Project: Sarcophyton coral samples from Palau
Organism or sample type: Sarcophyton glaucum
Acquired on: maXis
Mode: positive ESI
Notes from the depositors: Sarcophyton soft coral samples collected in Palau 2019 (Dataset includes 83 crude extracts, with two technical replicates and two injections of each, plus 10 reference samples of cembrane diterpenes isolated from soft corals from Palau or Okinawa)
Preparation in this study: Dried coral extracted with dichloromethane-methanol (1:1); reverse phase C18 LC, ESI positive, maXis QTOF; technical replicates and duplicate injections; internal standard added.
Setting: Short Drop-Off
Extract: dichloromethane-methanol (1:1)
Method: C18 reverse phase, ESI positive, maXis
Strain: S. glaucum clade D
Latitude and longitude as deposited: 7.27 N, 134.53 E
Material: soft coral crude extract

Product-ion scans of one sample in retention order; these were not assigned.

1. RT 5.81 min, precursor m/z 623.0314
productMz <- c(623.0320, 540.0037, 477.9854, 558.0146, 393.9616, 475.9887, 455.9819, 415.9647, 541.0064, 413.9694, 331.9418, 154.9849, 252.9716, 289.9293, 351.9503, 457.9787, 325.2027)
height <- c(100, 79, 29, 27, 17, 15, 14, 11, 10, 10, 8, 7, 6, 6, 5, 4, 4)

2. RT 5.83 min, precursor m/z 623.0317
productMz <- c(623.0314, 540.0029, 477.9847, 558.0143, 475.9887, 393.9624, 455.9829, 413.9712, 415.9657, 331.9426, 541.0072, 351.9502, 289.9289, 457.9771)
height <- c(100, 80, 32, 29, 16, 16, 15, 13, 10, 10, 8, 7, 5, 4)

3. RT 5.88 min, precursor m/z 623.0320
productMz <- c(623.0311, 540.0044, 477.9856, 558.0145, 475.9885, 393.9637, 455.9827, 415.9635, 413.9689, 541.0066, 331.9435, 351.9498, 457.9781, 289.9301, 478.9807)
height <- c(100, 76, 28, 25, 17, 16, 15, 11, 10, 9, 8, 7, 5, 5, 4)

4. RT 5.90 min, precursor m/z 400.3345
productMz <- c(84.9945, 400.3347, 341.2575, 144.0752, 239.2204, 85.9983, 145.0752, 342.2638, 95.0537, 133.0736, 257.2313)
height <- c(100, 68, 13, 13, 7, 5, 4, 3, 3, 2, 2)

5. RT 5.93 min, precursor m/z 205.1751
productMz <- c(107.0542, 93.0370, 121.0722, 149.1065, 91.0210, 105.0387, 109.0704, 95.0529, 81.0344, 79.0193, 77.0033, 119.0555, 84.9249, 135.0901, 83.0504, 147.0909, 123.0880, 103.0219, 69.0331, 94.0422, 108.0580, 120.0607, 122.0755, 105.0122, 129.0409, 163.1229, 119.0329, 135.0202, 133.0722, 109.0337, 203.0410, 150.1104, 133.0437, 95.0191, 67.0198, 110.9807)
height <- c(100, 99, 67, 59, 43, 37, 32, 28, 28, 22, 11, 10, 9, 9, 8, 7, 7, 7, 6, 6, 6, 5, 5, 5, 5, 5, 4, 4, 4, 4, 4, 3, 3, 3, 3, 3)

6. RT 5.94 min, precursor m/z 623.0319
productMz <- c(623.0321, 540.0041, 477.9843, 558.0156, 455.9810, 393.9638, 475.9883, 413.9702, 415.9655, 541.0060, 331.9425, 325.2023, 351.9494, 289.9303, 353.9467, 457.9795)
height <- c(100, 83, 30, 27, 17, 17, 16, 10, 10, 9, 9, 8, 6, 4, 4, 4)

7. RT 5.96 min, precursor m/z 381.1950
productMz <- c(381.1947, 321.1707, 339.1812, 105.0386, 107.0561, 145.0753, 131.0569, 119.0552, 121.0726, 323.1832, 340.1857, 171.0924, 93.0387, 109.0691, 183.0909, 143.0570, 123.0520, 322.1733, 149.0702, 120.0604, 135.0902, 199.1290, 325.2047, 147.0923, 161.0711, 159.0910, 135.0538, 173.1080, 182.0871, 163.9543, 163.0499, 187.1272, 129.0405, 109.0329, 177.0710, 81.0370)
height <- c(100, 52, 30, 16, 14, 13, 13, 12, 12, 11, 10, 10, 10, 10, 9, 9, 8, 8, 7, 7, 7, 7, 7, 7, 6, 6, 6, 6, 6, 6, 6, 5, 5, 5, 5, 5)

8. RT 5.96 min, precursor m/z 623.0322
productMz <- c(623.0319, 540.0040, 477.9851, 558.0145, 475.9897, 393.9640, 455.9826, 415.9655, 541.0073, 413.9699, 331.9432, 325.2015, 351.9522, 289.9301, 395.9590, 457.9768, 290.9130)
height <- c(100, 82, 33, 27, 18, 17, 15, 13, 10, 9, 8, 5, 5, 4, 4, 4, 4)

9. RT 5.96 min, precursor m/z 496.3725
productMz <- c(184.0514, 104.0759, 496.3711, 124.9708, 86.0624, 494.2901, 494.3596, 185.0540, 194.0366, 127.0473, 166.0382, 256.2083, 402.2922, 105.0787, 465.3263, 119.0583, 361.1948, 240.0816, 159.0924, 493.2889, 329.1243, 129.0422, 493.3410, 279.1629, 339.1834, 113.0648, 196.0620, 149.1056, 434.2667, 477.2943, 369.3078, 462.3250, 91.0220, 257.1432, 351.2908, 337.1642)
height <- c(100, 96, 57, 22, 10, 9, 6, 6, 6, 5, 5, 5, 5, 5, 4, 3, 3, 3, 3, 3, 3, 3, 3, 2, 2, 2, 2, 2, 2, 2, 2, 2, 2, 2, 2, 2)

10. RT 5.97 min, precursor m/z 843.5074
productMz <- c(843.5061, 527.2942, 528.3005, 529.2997, 825.4983, 339.1809, 467.2711, 184.0525, 468.2727, 826.5005, 841.4955, 485.2891, 510.2961, 783.4831)
height <- c(100, 28, 9, 3, 2, 2, 2, 1, 1, 1, 1, 1, 1, 1)

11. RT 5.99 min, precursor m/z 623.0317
productMz <- c(623.0322, 540.0046, 477.9846, 558.0143, 475.9902, 393.9613, 455.9827, 541.0056, 413.9701, 415.9655, 351.9505, 331.9424, 325.2033, 457.9776, 289.9305, 373.9562)
height <- c(100, 77, 29, 24, 16, 15, 14, 10, 9, 8, 7, 6, 5, 5, 4, 4)

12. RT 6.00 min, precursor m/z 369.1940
productMz <- c(369.1936, 326.3308, 119.0564, 145.0756, 157.0752, 185.1102, 159.0921, 121.0722, 183.0932, 155.0599, 131.0560, 296.3203, 107.0559, 93.0384, 147.0900, 143.0605, 213.1452, 169.0775, 133.0737, 187.1264, 241.1432, 197.1116, 149.0691, 135.0542, 81.0346, 171.0939, 199.1268, 135.0901, 327.2187, 105.0394, 173.1133, 225.1438, 175.0882, 121.0362, 149.1065, 181.0846)
height <- c(100, 15, 13, 12, 11, 10, 9, 9, 9, 9, 8, 8, 8, 8, 7, 7, 7, 6, 6, 6, 6, 6, 6, 6, 6, 5, 5, 5, 5, 5, 5, 5, 5, 5, 5, 5)

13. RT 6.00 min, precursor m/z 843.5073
productMz <- c(843.5070, 527.2942, 528.2981, 841.4877, 529.3068, 825.5000, 467.2702, 339.1799, 826.4956, 361.2251, 510.2994, 184.0520, 511.2949, 783.4865, 257.1364, 509.2782, 119.0566, 191.0863, 161.1074, 231.0763, 353.1642, 840.5265, 784.4891, 159.0927, 225.1464, 405.1901, 123.0477, 389.1528, 418.2225, 487.2948, 185.1108, 827.4901, 402.2239, 418.2601, 369.1946, 265.0290)
height <- c(100, 26, 10, 5, 3, 2, 2, 2, 1, 1, 1, 1, 1, 1, 1, 1, 1, 1, 1, 1, 1, 1, 1, 1, 1, 1, 1, 1, 1, 1, 1, 1, 1, 1, 1, 1)

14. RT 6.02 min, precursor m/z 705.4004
productMz <- c(705.3990, 703.3866, 355.1783, 371.1726, 357.1951, 387.1687, 389.1856, 373.1874, 343.1763, 369.1575, 388.1736, 341.2001, 359.1749, 356.1833, 405.1797, 339.1823, 372.1795, 403.1635, 359.2082, 341.1627, 702.3720, 369.1946, 357.1565, 344.1837, 358.1982, 375.1998, 327.1798, 702.4080, 340.1873, 317.1594, 390.1901, 401.2233, 374.1931, 313.1285, 687.3862, 315.1438)
height <- c(100, 87, 69, 60, 57, 45, 41, 41, 37, 26, 21, 20, 20, 20, 19, 17, 17, 16, 15, 14, 14, 13, 13, 13, 13, 12, 12, 11, 10, 10, 10, 10, 10, 10, 10, 10)

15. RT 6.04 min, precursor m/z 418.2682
productMz <- c(418.2680, 354.2665, 218.1329, 355.2707, 150.0636, 219.1394, 286.2007, 403.2431, 136.0456, 198.0350, 171.0093, 356.2747, 281.1269, 212.0528, 204.1159, 404.2453)
height <- c(100, 44, 20, 10, 7, 5, 4, 4, 3, 2, 2, 2, 1, 1, 1, 1)

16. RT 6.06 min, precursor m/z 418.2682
productMz <- c(418.2681, 354.2671, 218.1328, 355.2705, 150.0634, 219.1387, 403.2445, 286.1998, 136.0464, 198.0343, 287.2059, 155.9849, 171.0086, 212.0507, 281.1282, 356.2720, 109.0192)
height <- c(100, 50, 25, 10, 7, 7, 5, 4, 3, 2, 2, 2, 2, 1, 1, 1, 1)

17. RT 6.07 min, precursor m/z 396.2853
productMz <- c(332.2835, 108.0170, 264.2175, 123.0885, 333.2866, 208.1510, 196.1487, 95.0526, 109.0708, 81.0353, 250.2003, 137.1057, 276.2174, 121.0726, 107.0549, 93.0367, 135.0900, 182.1320, 265.2198, 236.1829, 191.1591, 209.1531, 149.1057, 112.0452, 138.1039, 222.1671, 197.1514, 147.0909, 334.2916, 177.1418, 173.1086, 165.1030, 159.0922, 194.1320, 210.1658, 133.0742)
height <- c(100, 41, 19, 19, 19, 18, 18, 13, 12, 11, 9, 8, 7, 7, 7, 4, 4, 4, 4, 4, 3, 3, 3, 3, 3, 3, 3, 3, 3, 3, 3, 2, 2, 2, 2, 2)

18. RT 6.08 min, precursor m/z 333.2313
productMz <- c(227.1615, 145.0753, 147.0907, 107.0549, 133.0738, 171.0934, 119.0567, 159.0923, 121.0724, 185.1106, 157.0767, 255.1939, 135.0898, 173.1096, 105.0391, 199.1275, 161.1083, 93.0371, 95.0528, 131.0581, 143.0591, 149.1069, 187.1260, 109.0707, 228.1664, 81.0353, 175.0879, 213.1442, 135.0530, 163.0882, 245.1719, 123.0876, 151.0861, 301.2012, 283.1912, 225.1451)
height <- c(100, 67, 67, 65, 63, 62, 62, 55, 54, 46, 45, 45, 44, 43, 42, 34, 32, 31, 29, 29, 28, 26, 26, 25, 21, 20, 17, 17, 17, 15, 14, 14, 13, 13, 13, 13)

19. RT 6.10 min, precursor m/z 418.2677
productMz <- c(418.2675, 354.2656, 218.1317, 355.2695, 219.1385, 150.0633, 154.0410, 212.0526, 357.1714, 286.1984, 336.3129, 147.0919, 171.0090, 403.2430, 157.0776, 356.2178, 371.1764, 281.1247, 189.1397, 415.2339, 343.1857, 93.0373, 109.0712, 173.1068, 184.0531, 131.0578, 136.0459, 135.0870, 204.1138, 272.1860, 415.3520, 133.0744, 339.1526, 119.0552, 161.1107, 193.0701)
height <- c(100, 52, 26, 10, 10, 8, 4, 4, 4, 4, 4, 4, 4, 3, 3, 3, 3, 3, 3, 3, 3, 2, 2, 2, 2, 2, 2, 2, 2, 2, 2, 2, 2, 2, 2, 2)

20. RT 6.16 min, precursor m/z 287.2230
productMz <- c(159.0921, 105.0385, 107.0546, 133.0743, 119.0557, 147.0908, 157.0774, 145.0752, 171.0938, 121.0718, 285.2084, 161.1085, 93.0377, 161.0717, 95.0527, 173.1092, 131.0578, 143.0594, 81.0354, 109.0707, 187.1261, 91.0207, 135.0894, 185.1096, 213.1443, 199.1252, 123.0879, 183.0942, 169.0767, 267.1970, 149.1067, 175.0886, 175.1245, 227.1625, 142.0519, 211.1280)
height <- c(100, 93, 88, 81, 76, 71, 69, 67, 63, 58, 57, 55, 54, 50, 50, 50, 44, 43, 39, 39, 32, 32, 31, 31, 30, 30, 28, 26, 25, 24, 24, 23, 21, 21, 20, 20)

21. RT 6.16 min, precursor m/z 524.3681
productMz <- c(184.0514, 104.0758, 524.3700, 102.0229, 124.9709, 185.0562, 95.0528, 86.0622, 159.0930, 506.3545, 341.2950, 172.9976, 522.3134, 240.0808, 327.2221, 275.1528, 121.0737, 135.0910, 173.1102, 157.0767, 258.0950, 84.0106, 145.0709, 521.2866, 131.0560)
height <- c(100, 23, 14, 12, 6, 5, 4, 4, 3, 3, 3, 3, 3, 3, 3, 2, 2, 2, 2, 2, 2, 2, 2, 2, 2)

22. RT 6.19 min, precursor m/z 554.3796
productMz <- c(258.0942, 240.0821, 520.3733, 104.0758, 184.0516, 181.0043, 124.9709, 521.3764, 259.0973, 86.0625, 241.0859, 166.0384, 105.0786, 326.1262, 286.0902, 522.3752)
height <- c(100, 49, 47, 47, 24, 24, 17, 15, 10, 7, 5, 3, 3, 3, 3, 2)

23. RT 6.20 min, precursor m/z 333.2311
productMz <- c(227.1611, 147.0909, 133.0739, 145.0751, 159.0925, 119.0564, 107.0546, 171.0935, 105.0391, 121.0721, 157.0765, 185.1102, 173.1091, 93.0370, 255.1940, 135.0897, 131.0575, 199.1276, 143.0591, 161.1083, 187.1268, 95.0537, 109.0708, 149.0703, 183.0942, 163.0880, 197.1120, 213.1441, 91.0211, 175.0886, 169.0777, 151.0856, 189.1055, 149.1066, 81.0348, 228.1660)
height <- c(100, 88, 82, 75, 72, 70, 67, 66, 59, 55, 51, 47, 45, 42, 40, 40, 39, 36, 35, 34, 32, 29, 28, 25, 23, 22, 22, 21, 20, 20, 20, 19, 19, 19, 17, 17)

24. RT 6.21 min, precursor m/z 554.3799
productMz <- c(258.0936, 520.3737, 104.0753, 240.0817, 224.0859, 181.0036, 184.0514, 124.9704, 86.0619, 521.3804, 259.0973, 241.0829, 225.0890, 166.0397, 522.3859, 312.1128, 286.0924, 326.1269, 355.2133, 145.0767, 417.1852, 195.0816, 209.0003, 105.0794, 258.0549, 268.0794)
height <- c(100, 47, 43, 41, 37, 30, 27, 16, 12, 11, 7, 5, 4, 4, 4, 4, 3, 3, 3, 3, 3, 3, 2, 2, 2, 2)

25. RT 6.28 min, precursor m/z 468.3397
productMz <- c(294.3022, 312.3139, 295.3056, 466.3240, 392.2846, 448.3128, 154.9854, 313.3173, 296.3097, 98.9523)
height <- c(100, 25, 20, 9, 6, 5, 5, 5, 2, 2)

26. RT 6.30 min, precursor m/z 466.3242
productMz <- c(294.3023, 312.3138, 295.3055, 466.3236, 392.2841, 313.3173, 448.3123, 154.9855, 296.3086)
height <- c(100, 26, 25, 9, 6, 6, 6, 6, 2)

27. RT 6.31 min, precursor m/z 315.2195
productMz <- c(145.0750, 133.0736, 159.0923, 227.1613, 171.0939, 119.0563, 105.0389, 157.0767, 173.1095, 107.0549, 185.1113, 131.0580, 255.1945, 199.1277, 147.0910, 121.0717, 143.0588, 93.0371, 149.0715, 91.0210, 161.0718, 95.0534, 117.0402, 135.0900, 135.0534, 81.0354, 213.1441, 161.1083, 228.1645, 177.0686, 156.0684, 315.2197, 187.1269, 142.0518, 183.0946, 146.0795)
height <- c(100, 95, 91, 88, 70, 70, 64, 58, 54, 53, 53, 51, 45, 42, 40, 40, 35, 35, 27, 24, 24, 23, 23, 22, 20, 19, 18, 17, 16, 16, 15, 14, 14, 14, 13, 12)

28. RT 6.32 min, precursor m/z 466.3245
productMz <- c(294.3025, 464.2312, 312.3144, 295.3057, 463.2372, 466.3242, 154.9853, 392.2848, 313.3178, 448.3123, 426.2548, 296.3094, 427.2586)
height <- c(100, 39, 25, 23, 16, 8, 6, 6, 5, 5, 3, 2, 2)

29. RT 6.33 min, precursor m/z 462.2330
productMz <- c(462.2328, 294.3023, 426.2539, 312.3134, 336.3157, 288.1789, 427.2590, 217.0645, 392.1865, 392.2862, 434.2389, 398.2595, 154.9860, 232.1498, 448.3146, 295.3049, 337.3148, 352.1602, 364.1922, 177.0690, 372.2444, 356.2077, 335.1526, 159.0564, 394.1854, 95.0534, 289.1850, 393.1947, 108.0170)
height <- c(100, 26, 11, 6, 5, 3, 3, 3, 2, 1, 1, 1, 1, 1, 1, 1, 1, 1, 1, 1, 1, 1, 1, 1, 1, 1, 1, 1, 1)

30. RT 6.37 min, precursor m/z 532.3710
productMz <- c(473.2955, 474.2991, 104.0757, 532.3712, 146.9560, 86.0627, 475.3020)
height <- c(100, 26, 22, 13, 7, 4, 4)
